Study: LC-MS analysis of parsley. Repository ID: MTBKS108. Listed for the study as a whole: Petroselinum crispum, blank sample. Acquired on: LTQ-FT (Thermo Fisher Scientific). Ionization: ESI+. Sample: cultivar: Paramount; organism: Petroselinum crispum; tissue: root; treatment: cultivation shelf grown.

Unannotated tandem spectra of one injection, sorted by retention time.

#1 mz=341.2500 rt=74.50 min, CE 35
  323.2847:100
  135.0038:4
  256.2910:3
  121.0721:3
  161.0643:3
  149.0996:2
  305.2667:2
  217.2015:2
  231.2075:2
  147.0711:2
  109.1058:2
  205.2156:2
  189.0487:2
  187.1147:2
  299.2404:2
  245.3056:2
  175.1072:2
  163.0950:1
  203.1649:1
  168.9938:1
  309.1533:1
  259.1732:1

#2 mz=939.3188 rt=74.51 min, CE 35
  922.5944:100
  921.6202:82
  635.3216:60
  879.6751:51
  743.8450:43
  521.5246:42
  403.4547:40
  792.5759:36
  810.2474:30
  787.5819:28
  773.3768:26
  601.3260:25
  482.3810:24
  361.2452:23
  807.7770:23
  774.6079:21
  809.3716:21
  626.2451:20
  895.8335:19
  660.3612:18
  832.3979:18
  579.1627:18

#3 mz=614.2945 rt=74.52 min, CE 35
  596.4467:100
  595.5157:71
  548.2275:44
  437.2562:28
  575.7923:21
  441.2343:20
  510.1714:20
  413.2175:19
  553.6042:19
  470.6934:19
  583.6019:19
  479.4923:19
  605.0764:18
  581.4753:18
  531.8130:18
  537.7433:16
  540.4432:16
  408.7581:16
  252.2614:15
  399.0426:15
  510.9483:15
  460.7971:15

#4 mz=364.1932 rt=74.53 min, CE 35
  121.9811:100
  243.0525:40
  275.1627:23
  346.3006:10
  320.2201:5
  321.2365:2
  318.2101:2
  286.2769:2
  176.0729:2
  277.3237:1
  328.4081:1
  193.2038:1

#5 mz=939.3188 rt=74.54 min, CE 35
  635.3726:100
  773.3901:34
  921.3211:31
  801.2369:30
  922.9763:27
  793.4509:17
  839.5063:16
  822.1019:16
  755.5427:15
  799.8282:15
  920.1501:14
  503.5287:14
  657.5925:13
  791.6921:12
  766.2921:12
  856.6832:12
  904.6441:11
  718.5604:10
  693.1800:10
  707.6371:10
  811.4832:9
  645.3171:9

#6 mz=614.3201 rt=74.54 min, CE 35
  595.5902:100
  596.5655:92
  583.8021:37
  553.2130:35
  479.5837:27
  555.3436:22
  604.4383:22
  377.3144:20
  505.3821:19
  365.3882:18
  572.9889:17
  582.4351:16
  598.7867:16
  570.5063:15
  407.0741:14
  468.2116:14
  567.3738:14
  481.7349:13
  559.3870:13
  524.3418:13
  578.2144:12
  462.2153:12

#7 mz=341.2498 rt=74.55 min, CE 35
  323.2320:100
  247.3098:5
  256.2224:4
  305.2047:4
  120.9832:3
  135.1180:3
  299.3014:3
  161.0377:2
  313.1035:2
  149.0977:2
  147.0019:2
  231.2090:2
  175.0337:2
  205.1531:2
  295.1830:2
  109.1064:2
  309.2755:2
  245.2085:2
  217.1573:2
  189.1120:2
  173.1072:1
  106.9800:1

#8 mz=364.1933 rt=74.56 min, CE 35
  121.9879:100
  243.1716:40
  275.1828:30
  346.3489:12
  320.2755:6
  277.2062:3
  328.2332:3
  347.1642:2
  318.0522:2
  175.9227:2
  321.3387:2
  336.2119:2
  188.1790:1
  287.1874:1

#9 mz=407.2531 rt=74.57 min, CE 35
  389.2934:100
  320.3266:70
  331.2991:23
  345.3029:13
  375.2543:12
  363.3071:12
  390.3216:9
  372.3476:4
  347.2432:2
  288.2211:2
  349.1560:2
  291.3496:2
  292.3165:2
  330.6681:2
  328.2905:1

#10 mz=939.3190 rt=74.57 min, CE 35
  635.2941:100
  772.9877:43
  755.2775:42
  783.0236:28
  922.7407:16
  793.3691:15
  766.8127:15
  922.0287:14
  779.5876:13
  652.6940:13
  799.9498:12
  419.3834:12
  792.4855:11
  810.6884:11
  687.5345:11
  489.3549:10
  858.5902:9
  898.2524:9
  865.6936:9
  714.4608:9
  807.5974:9
  499.1275:8

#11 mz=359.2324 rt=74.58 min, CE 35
  342.2671:100
  300.1803:60
  272.2034:28
  205.0978:14
  324.3327:14
  147.9994:12
  282.2354:9
  193.0863:8
  314.3154:5
  172.0246:5
  188.0520:4
  276.2349:4
  296.3214:3
  174.1028:3
  191.1413:3
  190.0480:3
  230.2101:3
  189.1028:3
  258.2356:3
  207.0819:3
  288.3108:3
  259.2543:2

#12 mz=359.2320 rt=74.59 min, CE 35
  342.2670:100
  300.1832:59
  341.3167:33
  272.2099:31
  324.3008:14
  205.0654:14
  282.2324:11
  148.0574:9
  193.1729:8
  314.3521:6
  188.0761:5
  276.2255:4
  190.0189:3
  172.0187:3
  191.0921:3
  230.2079:3
  189.1295:3
  174.0206:2
  254.2475:2
  343.3456:2
  258.2124:2
  242.2114:2

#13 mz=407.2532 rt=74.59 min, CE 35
  389.2895:100
  320.2495:69
  331.3441:19
  363.3419:15
  390.3187:13
  345.3547:12
  375.3045:10
  379.3073:5
  347.2750:4
  292.2820:4
  362.1849:2
  371.3196:2
  388.2094:2
  372.3053:2
  324.2019:2
  349.4288:1
  397.7321:1
  288.2054:1
  330.1924:1
  327.7190:1

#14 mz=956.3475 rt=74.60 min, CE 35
  937.7305:100
  473.3783:67
  721.2474:45
  836.2136:34
  865.5715:32
  882.8500:32
  876.8884:31
  824.5166:30
  574.9199:24
  938.7064:23
  894.0122:22
  776.8842:21
  601.6747:21
  808.5930:19
  912.7774:19
  623.2971:18
  826.6900:18
  568.4406:16
  896.5917:13
  459.6927:13
  853.0373:13
  420.1112:13

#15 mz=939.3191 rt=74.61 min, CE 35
  922.6147:100
  635.3170:61
  636.3525:58
  923.6381:43
  793.4398:36
  861.1947:35
  586.0916:34
  642.8829:33
  773.1972:31
  840.6793:30
  632.2772:29
  889.1611:26
  756.6716:25
  720.0511:24
  896.3756:23
  877.7537:22
  768.3000:22
  933.3396:21
  668.0311:20
  770.6223:20
  897.8605:19
  801.9840:19

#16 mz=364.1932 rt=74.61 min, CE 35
  121.9327:100
  243.1345:27
  275.1243:16
  346.3166:9
  347.2293:8
  244.1556:7
  123.0554:5
  276.1648:4
  277.2219:3
  329.3244:2
  321.3019:2
  336.2696:2
  287.2330:2
  337.3798:1
  318.2421:1

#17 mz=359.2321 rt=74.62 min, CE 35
  342.2989:100
  300.2266:66
  341.3978:32
  272.1780:31
  205.1617:13
  324.3101:13
  148.0033:13
  282.3091:9
  314.2985:6
  193.1548:6
  276.2991:5
  172.0602:5
  188.1140:4
  296.3315:4
  230.1497:3
  288.2507:3
  343.2975:3
  189.2159:3
  190.1476:3
  207.1923:2
  191.1254:2
  258.2623:2

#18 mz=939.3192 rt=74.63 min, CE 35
  636.2744:100
  922.3934:95
  923.4649:62
  878.3989:47
  635.0279:43
  756.2672:39
  896.7516:38
  804.2384:37
  794.5608:35
  774.0462:35
  829.6083:29
  825.0656:28
  772.2809:27
  617.3483:23
  894.4285:22
  788.5475:22
  659.3312:21
  809.8509:21
  615.5483:20
  903.7414:19
  753.3723:19
  897.5077:19

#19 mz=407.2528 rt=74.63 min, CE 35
  389.3148:100
  320.2411:69
  331.3412:18
  390.2874:12
  363.2585:12
  375.4246:11
  345.3882:10
  292.2671:8
  379.4277:5
  371.3111:4
  347.4156:3
  372.3018:3
  362.4328:3
  287.9882:3
  349.3383:2
  291.2693:2
  307.3492:2
  357.3371:1
  398.4852:1
  328.3316:1
  358.2744:1

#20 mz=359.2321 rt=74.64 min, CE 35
  342.2902:100
  300.2109:67
  272.2198:39
  343.2997:27
  301.2959:16
  148.0373:13
  205.1856:13
  324.2618:13
  282.2509:10
  273.2886:7
  188.0529:6
  193.0639:6
  276.2520:6
  191.0623:5
  172.0173:5
  314.3232:5
  190.0792:5
  189.0897:4
  325.3935:4
  296.2145:4
  206.0989:4
  174.1684:3

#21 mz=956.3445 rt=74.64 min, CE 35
  826.4489:100
  938.4006:81
  937.3509:59
  853.2066:43
  721.5081:39
  911.8513:29
  473.1022:24
  908.3768:21
  863.7704:21
  760.7569:20
  809.4202:20
  535.2792:18
  923.6105:18
  827.6668:17
  404.1761:17
  609.4243:17
  493.1785:17
  604.3937:15
  614.0023:13
  714.2641:13
  770.0832:12
  738.4960:12

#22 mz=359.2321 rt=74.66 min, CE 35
  342.2898:100
  300.2296:75
  343.2751:44
  272.1895:40
  341.3091:26
  301.3029:22
  148.0146:19
  324.2661:17
  205.0678:12
  273.2215:12
  282.3190:11
  187.9670:8
  172.0489:7
  314.3041:6
  276.2198:6
  207.1314:6
  190.1834:5
  325.2406:5
  296.2297:5
  206.0449:4
  283.2968:4
  193.1599:4

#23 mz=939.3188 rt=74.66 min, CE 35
  922.5992:100
  923.5408:97
  896.5477:87
  636.3629:85
  778.3303:49
  451.2444:49
  865.1992:45
  761.7023:36
  381.2742:35
  657.5374:34
  894.5790:31
  925.5563:30
  634.1843:28
  295.2111:27
  635.3536:26
  879.5717:24
  771.8962:23
  848.3515:22
  802.0287:22
  774.1110:22
  765.3072:21
  924.5047:21

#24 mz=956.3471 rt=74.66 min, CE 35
  937.6754:100
  938.7727:85
  824.4371:47
  826.7228:42
  473.0939:38
  721.4210:37
  876.4388:33
  738.8661:30
  944.1552:29
  853.5433:29
  804.2260:28
  898.6330:26
  809.2852:25
  713.6431:22
  871.2847:21
  604.3666:21
  784.4587:21
  946.7900:20
  686.4434:20
  894.9703:20
  486.4462:19
  575.3246:19

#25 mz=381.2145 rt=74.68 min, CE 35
  363.4042:100
  362.4077:32
  353.1788:16
  323.2008:7
  335.2968:6
  344.9359:5
  328.0884:4
  358.4313:3
  264.2212:3
  162.0546:3
  338.8074:3
  179.0657:2
  320.3388:2
  337.2892:2
  321.6712:2
  226.0941:2
  364.3386:2
  168.9177:2
  176.1003:2
  236.7758:2
  209.1243:2
  266.2321:2

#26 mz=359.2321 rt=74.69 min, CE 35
  342.3008:100
  300.2281:71
  272.2254:40
  343.3081:38
  341.4222:30
  301.2328:23
  324.3327:18
  148.0112:16
  205.1190:14
  273.2469:12
  282.2170:11
  188.0091:8
  314.2574:7
  171.9945:6
  193.1682:6
  190.1176:6
  325.3471:5
  288.2533:4
  207.2407:4
  191.0690:4
  230.2788:3
  206.1047:3

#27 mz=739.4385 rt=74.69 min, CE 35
  381.2827:100
  721.4578:9
  403.3995:5
  722.5577:3
  679.6138:2
  481.5190:2
  720.4635:2
  707.8658:1
  675.7483:1

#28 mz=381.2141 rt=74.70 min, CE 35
  363.3680:100
  362.3337:25
  372.4363:13
  323.2167:8
  321.2988:6
  366.2982:6
  349.3681:6
  345.1533:6
  293.3221:5
  358.0338:4
  195.1973:4
  297.1801:4
  209.1763:4
  260.1725:4
  334.7489:4
  248.8986:4
  288.9722:4
  318.3524:3
  291.2956:3
  161.9653:3
  346.2636:3
  239.2894:3

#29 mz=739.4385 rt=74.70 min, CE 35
  381.2811:100
  382.4044:56
  722.4539:14
  723.5418:11
  721.5807:10
  482.4905:6
  483.4898:4
  405.2461:4
  481.3642:4
  626.5081:4
  679.6797:4
  403.3186:3
  586.5275:3
  704.3589:3
  654.4244:3
  695.6441:3
  619.6339:3
  511.5233:3
  620.7642:3
  730.6030:2
  522.6395:2
  409.2962:2

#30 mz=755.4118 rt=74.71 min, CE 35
  737.3880:100
  635.3625:64
  738.5631:40
  397.3914:37
  636.4069:33
  550.7983:21
  617.7897:18
  723.9040:16
  573.6013:15
  515.3263:15
  661.3740:13
  725.2340:11
  439.3982:10
  620.4741:9
  722.5701:9
  533.0396:9
  589.3079:9
  676.1477:9
  359.3262:8
  649.0963:8
  721.2289:8
  736.3141:7

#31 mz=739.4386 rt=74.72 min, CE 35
  381.2891:100
  720.9102:4
  721.5832:3
  481.3890:2
  403.3929:2
  678.9556:1

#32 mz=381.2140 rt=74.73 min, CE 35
  363.3110:100
  362.4088:40
  353.4089:23
  290.2766:18
  334.9745:14
  366.1746:11
  323.2000:8
  265.2462:7
  292.3663:7
  346.7057:6
  325.0775:6
  306.3002:6
  293.0889:5
  259.3102:5
  359.2878:5
  348.3555:4
  376.8348:4
  209.0986:4
  226.0058:4
  162.1974:4
  307.2372:4
  373.0087:3

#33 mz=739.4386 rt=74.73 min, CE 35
  381.3168:100
  382.3399:61
  722.5818:20
  721.3652:9
  405.3361:6
  483.3390:5
  403.3644:5
  481.2617:4
  723.4863:3
  597.7482:3
  670.5698:3
  587.5495:3
  512.4738:3
  586.4194:2
  233.8297:2
  360.1795:2
  482.1732:2
  680.6558:2
  696.4620:2
  559.7863:2
  585.4090:2
  736.6740:2

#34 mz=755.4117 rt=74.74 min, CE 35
  737.4758:100
  397.2911:55
  635.3577:45
  636.3669:30
  583.3376:18
  709.2449:15
  513.3226:14
  617.3456:14
  497.4152:13
  542.3148:13
  710.6861:13
  575.5174:13
  515.2923:13
  507.3923:12
  702.4750:11
  693.1302:10
  719.6319:9
  431.1315:9
  426.1188:9
  650.6024:9
  541.2570:8
  525.1537:8

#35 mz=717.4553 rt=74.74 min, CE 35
  570.4145:100
  410.3506:81
  409.3344:76
  569.4202:72
  699.4491:54
  587.2343:30
  588.2704:27
  698.3471:24
  308.2070:23
  642.4948:18
  257.2302:8
  645.0085:8
  672.8525:8
  313.3547:7
  391.4725:7
  392.3904:7
  241.0651:6
  602.4415:6
  450.4305:6
  467.4050:5
  624.5706:5
  600.5927:5

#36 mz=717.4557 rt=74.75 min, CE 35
  410.2913:100
  409.3114:79
  570.5049:78
  569.4389:76
  699.5192:52
  642.5008:40
  698.6421:29
  587.2579:26
  588.1575:22
  641.6348:20
  257.2685:10
  605.6664:8
  552.4930:8
  308.0888:7
  537.1686:6
  617.5123:6
  543.1834:6
  700.3652:5
  680.3236:5
  241.2017:5
  466.3265:5
  702.5415:5

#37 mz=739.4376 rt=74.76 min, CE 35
  381.2666:100
  382.3779:32
  722.5204:6
  721.4864:4
  723.5476:3
  403.4173:3
  405.3997:3
  404.3250:2
  681.5217:2
  482.3425:2
  481.3469:2
  679.4643:1
  693.7924:1
  680.5817:1
  359.2255:1
  694.5579:1

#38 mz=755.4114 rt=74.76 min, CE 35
  737.6229:100
  397.2867:48
  635.3347:33
  736.7490:22
  711.4047:15
  583.3200:12
  515.3301:12
  719.9731:11
  717.4173:10
  679.5742:9
  648.2670:9
  709.1156:9
  634.5634:8
  507.3417:8
  463.2454:8
  728.2877:8
  413.0833:7
  636.2004:7
  473.6685:7
  724.5526:7
  683.3722:7
  441.4688:6

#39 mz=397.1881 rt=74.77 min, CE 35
  379.2944:100
  367.3123:27
  380.2979:17
  230.1571:11
  338.2314:10
  351.2594:10
  337.3188:10
  375.3028:7
  336.1583:7
  271.0511:6
  333.1729:6
  312.2632:6
  243.1554:6
  352.2337:5
  339.3654:4
  244.0854:4
  245.1403:4
  326.3782:4
  231.1028:3
  298.3192:3
  271.9737:3
  325.1876:3

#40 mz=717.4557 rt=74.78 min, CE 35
  571.4423:100
  700.5272:96
  410.3831:55
  589.6242:47
  411.4286:46
  409.3882:44
  570.5241:34
  699.4451:24
  701.6133:23
  643.6551:23
  559.9177:16
  681.6108:15
  687.4685:14
  588.8192:12
  444.4067:11
  549.5819:11
  673.9935:11
  569.2372:11
  682.6237:11
  486.0727:10
  498.3143:9
  449.5264:9

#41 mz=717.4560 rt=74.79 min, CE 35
  570.3936:100
  410.2928:84
  699.5441:55
  569.3987:49
  409.3135:45
  698.3878:30
  642.4431:23
  587.1215:19
  641.4692:16
  579.3087:11
  588.6462:9
  588.0162:9
  684.7150:8
  391.3116:8
  552.5569:7
  313.3322:5
  308.1312:5
  241.1686:4
  553.7534:4
  343.3486:4
  672.2820:4
  683.7193:4

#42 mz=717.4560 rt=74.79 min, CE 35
  409.3240:100
  700.4661:88
  571.5017:71
  410.3192:60
  411.4017:60
  589.4059:46
  699.6058:38
  569.9008:36
  652.5016:31
  643.3912:27
  553.3519:27
  570.8555:24
  588.3632:24
  701.3550:24
  695.1341:21
  672.2581:20
  466.5176:17
  310.0011:16
  359.2808:16
  419.0832:15
  414.1124:13
  532.4150:12

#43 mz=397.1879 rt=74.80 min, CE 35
  379.2424:100
  380.3071:37
  367.3766:27
  378.2403:25
  338.3619:8
  351.2812:8
  226.0443:7
  230.1830:7
  312.2342:7
  308.1654:7
  350.4152:6
  243.1116:6
  271.0950:5
  267.1338:5
  209.0979:5
  355.1889:5
  298.2485:5
  207.8854:4
  224.2276:4
  257.0633:4
  276.2923:4
  387.6516:4

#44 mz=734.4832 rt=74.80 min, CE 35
  716.5793:100
  715.6607:74
  652.9279:26
  718.7574:23
  592.3980:18
  522.6104:17
  701.9440:16
  690.1729:15
  719.7679:14
  725.2358:13
  674.6259:13
  487.5411:13
  615.7397:12
  376.3566:12
  423.3566:12
  717.6705:12
  692.2598:11
  688.4235:11
  564.2717:11
  397.2119:10
  479.3736:10
  604.2817:9

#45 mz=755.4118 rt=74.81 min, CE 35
  738.4349:100
  739.4979:47
  397.2031:32
  398.3881:25
  737.4135:20
  710.2869:18
  636.1116:17
  583.8113:16
  696.6229:16
  600.4426:15
  582.7808:14
  631.9774:13
  584.5934:13
  508.3632:12
  720.7292:12
  590.3329:8
  725.5135:8
  585.5640:7
  624.8323:7
  541.4649:7
  712.8814:7
  420.1410:6

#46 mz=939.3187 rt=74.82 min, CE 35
  772.2349:100
  920.4082:78
  819.2689:71
  902.5026:60
  745.3302:50
  791.5353:49
  923.9417:47
  856.7852:45
  892.3486:35
  738.6177:32
  895.3376:32
  893.2130:28
  879.8255:28
  750.6509:26
  684.9003:25
  613.3393:24
  911.1874:24
  809.5069:22
  679.3384:22
  516.5305:20
  863.2442:19
  652.1783:18

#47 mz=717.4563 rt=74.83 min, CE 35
  700.2689:100
  571.5311:97
  570.6582:61
  409.3154:61
  410.3854:56
  643.6296:39
  359.4117:21
  589.4518:19
  343.3859:19
  667.4929:17
  706.2610:14
  588.4282:12
  701.4890:11
  375.4464:11
  681.7979:11
  356.8376:11
  569.8882:10
  532.6608:10
  617.4321:10
  455.3212:10
  618.7250:9
  309.1447:8

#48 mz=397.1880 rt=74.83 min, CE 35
  379.2847:100
  380.3466:33
  378.3529:33
  367.2676:12
  230.1698:12
  337.2511:11
  326.1047:11
  338.2446:10
  271.2554:9
  351.2593:8
  243.1623:7
  365.1375:7
  355.2879:6
  225.9576:5
  243.9678:5
  323.3024:5
  300.3025:4
  209.1622:4
  361.0282:4
  239.0447:3
  311.0878:3
  217.0792:3

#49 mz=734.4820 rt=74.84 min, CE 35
  716.5444:100
  715.6600:78
  711.6821:39
  555.4877:24
  484.5894:22
  688.2261:22
  675.3260:21
  595.9801:20
  671.9825:19
  613.5867:18
  702.3433:17
  548.5620:16
  655.0593:16
  628.1798:15
  703.3010:15
  566.6205:14
  558.3300:14
  615.5529:13
  587.3459:13
  633.2778:13
  562.2605:12
  570.2687:12

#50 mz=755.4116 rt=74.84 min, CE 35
  738.5177:100
  737.6900:65
  398.4598:52
  397.3583:46
  636.5714:21
  619.7654:18
  710.8714:18
  718.3876:16
  711.5530:16
  565.6432:15
  486.5750:15
  584.4187:15
  515.4376:14
  507.3971:14
  739.5457:14
  396.2465:13
  558.6333:13
  512.9655:13
  696.4788:12
  664.5830:12
  576.4715:12
  602.2729:11

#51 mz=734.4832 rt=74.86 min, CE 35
  716.4218:100
  715.5844:59
  555.3585:56
  378.4651:40
  663.6688:33
  681.4854:28
  653.2012:27
  690.2442:26
  556.0808:19
  705.2404:19
  690.9747:18
  632.7634:18
  704.0542:17
  646.0011:15
  614.2938:15
  697.6163:14
  702.0781:14
  539.5537:14
  486.6688:14
  726.7501:13
  561.6076:13
  573.1350:13

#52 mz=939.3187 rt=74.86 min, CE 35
  920.5765:100
  772.2584:62
  809.3962:52
  903.6346:47
  775.5345:46
  893.4384:40
  852.6137:38
  635.3244:37
  755.5134:37
  699.7360:36
  627.5407:34
  784.5566:32
  631.7788:31
  579.8555:27
  829.0515:26
  612.4704:26
  921.3178:24
  648.4016:24
  819.2761:20
  836.0612:20
  896.2462:19
  680.6776:18

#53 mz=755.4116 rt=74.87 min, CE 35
  738.7008:100
  739.6066:54
  397.3116:42
  584.4053:33
  720.4491:18
  710.3133:16
  733.5847:15
  576.7601:12
  508.7543:11
  695.1103:11
  737.7706:11
  747.2237:10
  636.5443:10
  481.3038:10
  626.7211:9
  515.5287:9
  398.4328:9
  637.4730:9
  529.4768:8
  284.8991:8
  728.7233:8
  721.5148:8

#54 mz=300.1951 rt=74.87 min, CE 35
  148.0144:100
  282.2560:93
  272.2137:85
  188.0378:25
  258.2149:23
  172.1126:17
  183.9986:17
  240.2867:14
  202.1352:14
  281.2222:8
  174.0852:7
  146.0424:6
  214.1260:6
  216.1732:6
  186.1764:6
  134.0592:6
  226.0201:5
  259.1763:5
  254.1915:5
  130.0642:5
  228.1774:5
  285.9773:4

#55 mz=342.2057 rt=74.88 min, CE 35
  324.2398:100
  314.2859:97
  296.2627:80
  230.0544:62
  323.2781:61
  188.0265:40
  298.2504:27
  172.0805:21
  300.1781:20
  218.1365:20
  190.0740:15
  254.3073:15
  183.9548:10
  189.1504:9
  282.1624:9
  258.2635:8
  272.2650:7
  147.9752:7
  244.1866:6
  226.2141:5
  232.2304:5
  134.0157:5

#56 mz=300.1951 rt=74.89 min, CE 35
  148.0826:100
  282.2177:98
  272.1604:95
  188.0594:26
  258.1451:24
  240.2309:22
  202.1433:15
  172.0435:15
  184.1028:11
  214.1969:8
  130.0071:7
  281.1410:7
  256.2249:6
  134.0874:6
  145.9400:6
  186.1246:5
  216.0118:5
  259.0853:5
  286.1520:4
  174.1686:4
  226.1369:4
  229.9742:4

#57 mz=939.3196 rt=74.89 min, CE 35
  810.3694:100
  892.4775:88
  532.2909:75
  699.1429:66
  920.4072:66
  581.4114:58
  902.2652:51
  921.6382:50
  901.5378:50
  750.6895:49
  841.8708:46
  895.5684:46
  727.3776:45
  837.4287:43
  678.7735:42
  829.2320:38
  561.5198:35
  588.9843:34
  900.4026:33
  662.3873:32
  308.2717:31
  472.2389:31

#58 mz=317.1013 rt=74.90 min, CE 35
  233.0557:100
  232.2612:10
  231.0757:10

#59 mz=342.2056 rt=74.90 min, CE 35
  324.2465:100
  314.3382:85
  296.2111:68
  230.1766:63
  323.2909:59
  188.1027:40
  298.2977:31
  218.0892:24
  300.2360:20
  190.0890:18
  172.1230:17
  254.2665:12
  258.1161:10
  282.3378:9
  183.9941:8
  244.1835:8
  272.2932:7
  189.0927:7
  226.1437:6
  212.2184:6
  216.0364:6
  147.9960:6

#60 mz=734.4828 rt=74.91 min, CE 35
  717.5810:100
  716.5727:71
  712.4664:53
  690.0999:46
  675.5344:38
  485.2174:38
  718.6787:29
  662.4321:25
  549.6287:23
  419.4035:23
  620.5605:23
  318.3076:22
  632.9659:21
  624.3105:18
  551.5833:17
  661.7304:17
  540.6542:17
  535.1271:16
  611.2740:14
  325.3180:14
  667.7042:14
  645.4028:13

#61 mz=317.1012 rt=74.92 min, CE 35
  233.0494:100
  232.2149:10
  231.0403:9

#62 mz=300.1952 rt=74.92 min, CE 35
  148.0698:100
  282.2065:98
  272.3430:75
  258.2156:25
  188.1184:23
  240.1553:15
  171.9952:14
  202.0291:11
  281.2687:11
  184.0945:11
  271.7418:8
  130.0226:7
  214.0599:7
  259.0365:6
  186.2049:5
  174.1622:5
  145.9600:5
  226.1555:5
  286.1850:5
  201.0155:5
  133.9814:4
  254.2226:4

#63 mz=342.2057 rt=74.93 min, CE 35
  324.3344:100
  314.2830:85
  296.2671:72
  323.2849:61
  230.1199:59
  188.1325:39
  298.2337:28
  218.1501:20
  190.0801:19
  172.0716:18
  300.2603:18
  254.2741:14
  282.3520:11
  258.2073:9
  184.0978:8
  226.0206:7
  244.1345:7
  189.1014:6
  212.1919:6
  288.2368:6
  160.0958:6
  134.1436:5
